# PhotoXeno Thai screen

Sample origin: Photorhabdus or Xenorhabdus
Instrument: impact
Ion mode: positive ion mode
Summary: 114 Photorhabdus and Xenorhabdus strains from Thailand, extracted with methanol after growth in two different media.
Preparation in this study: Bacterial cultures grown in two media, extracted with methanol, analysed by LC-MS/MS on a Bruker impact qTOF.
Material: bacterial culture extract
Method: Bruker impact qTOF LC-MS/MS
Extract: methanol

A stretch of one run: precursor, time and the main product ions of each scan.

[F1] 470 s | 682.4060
133.085 | 100 / 102.066 | 68 / 124.080 | 55 / 177.113 | 43 / 146.093 | 32 / 144.076 | 31 / 166.090 | 28 / 188.103 | 16 / 117.091 | 15 / 168.106 | 13 / 210.116 | 12 / 155.099 | 12 / 221.139 | 11 / 131.069 | 10

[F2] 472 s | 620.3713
133.085 | 100 / 124.080 | 67 / 102.066 | 63 / 177.112 | 39 / 146.093 | 27 / 144.077 | 18 / 117.090 | 17 / 155.099 | 14 / 166.090 | 12 / 168.107 | 12 / 188.103 | 10 / 221.140 | 8 / 210.115 | 7 / 131.070 | 7

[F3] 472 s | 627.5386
133.085 | 100 / 102.066 | 60 / 124.080 | 55 / 177.112 | 34 / 146.093 | 27 / 144.076 | 18 / 166.090 | 15 / 117.090 | 15 / 155.099 | 14 / 168.107 | 12 / 131.070 | 8 / 221.138 | 6 / 190.120 | 6 / 188.103 | 6

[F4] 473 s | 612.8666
133.085 | 100 / 124.080 | 64 / 177.112 | 62 / 102.066 | 53 / 146.093 | 42 / 155.099 | 28 / 221.138 | 26 / 168.107 | 24 / 199.125 | 19 / 117.090 | 15 / 265.165 | 15 / 166.090 | 13 / 188.103 | 13 / 144.076 | 13

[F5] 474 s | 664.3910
133.085 | 100 / 124.080 | 55 / 102.066 | 55 / 177.112 | 38 / 146.093 | 32 / 144.076 | 24 / 166.090 | 22 / 117.090 | 21 / 155.099 | 14 / 188.103 | 10 / 168.107 | 9 / 221.139 | 8 / 190.120 | 7 / 210.116 | 7

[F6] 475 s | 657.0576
133.085 | 100 / 102.066 | 71 / 124.080 | 54 / 177.112 | 40 / 146.093 | 35 / 144.076 | 19 / 117.090 | 17 / 155.099 | 17 / 166.090 | 14 / 168.107 | 11 / 221.138 | 10 / 188.103 | 8 / 131.070 | 8 / 199.126 | 7

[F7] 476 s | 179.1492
122.083 | 100 / 123.090 | 67 / 121.075 | 27 / 101.002 | 13 / 135.091 | 10 / 124.094 | 10 / 108.067 | 8 / 120.080 | 7 / 137.106 | 6 / 136.100 | 5 / 97.968 | 5 / 107.060 | 4 / 96.068 | 4

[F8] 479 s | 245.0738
154.071 | 100 / 120.080 | 84 / 160.010 | 52 / 168.919 | 41 / 172.110 | 40 / 111.999 | 36 / 129.104 | 35 / 103.054 | 34 / 123.006 | 33 / 166.993 | 33 / 121.028 | 33 / 155.076 | 31 / 98.060 | 31 / 174.104 | 27

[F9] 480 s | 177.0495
149.023 | 100 / 121.028 | 68 / 123.090 | 23 / 150.027 | 16 / 122.083 | 12 / 120.079 | 8 / 122.032 | 5 / 101.001 | 4 / 116.004 | 4 / 111.043 | 4 / 128.060 | 3 / 121.077 | 3

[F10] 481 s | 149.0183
121.028 | 100 / 103.053 | 32 / 122.031 | 22 / 111.043 | 17 / 104.056 | 13 / 132.066 | 9 / 105.066 | 8 / 107.060 | 7 / 120.081 | 6 / 136.105 | 6 / 136.917 | 6 / 95.059 | 4 / 105.044 | 4 / 111.000 | 4

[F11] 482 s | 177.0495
149.022 | 100 / 121.029 | 35 / 122.082 | 12 / 150.026 | 9 / 123.092 | 7 / 101.002 | 7 / 121.073 | 5 / 122.030 | 4 / 128.061 | 3 / 122.043 | 3

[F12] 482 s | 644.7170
133.085 | 100 / 102.066 | 68 / 124.080 | 57 / 177.112 | 34 / 146.093 | 33 / 144.076 | 21 / 155.099 | 16 / 117.090 | 15 / 166.090 | 14 / 221.138 | 11 / 188.103 | 10 / 168.107 | 10 / 131.069 | 8 / 210.117 | 7
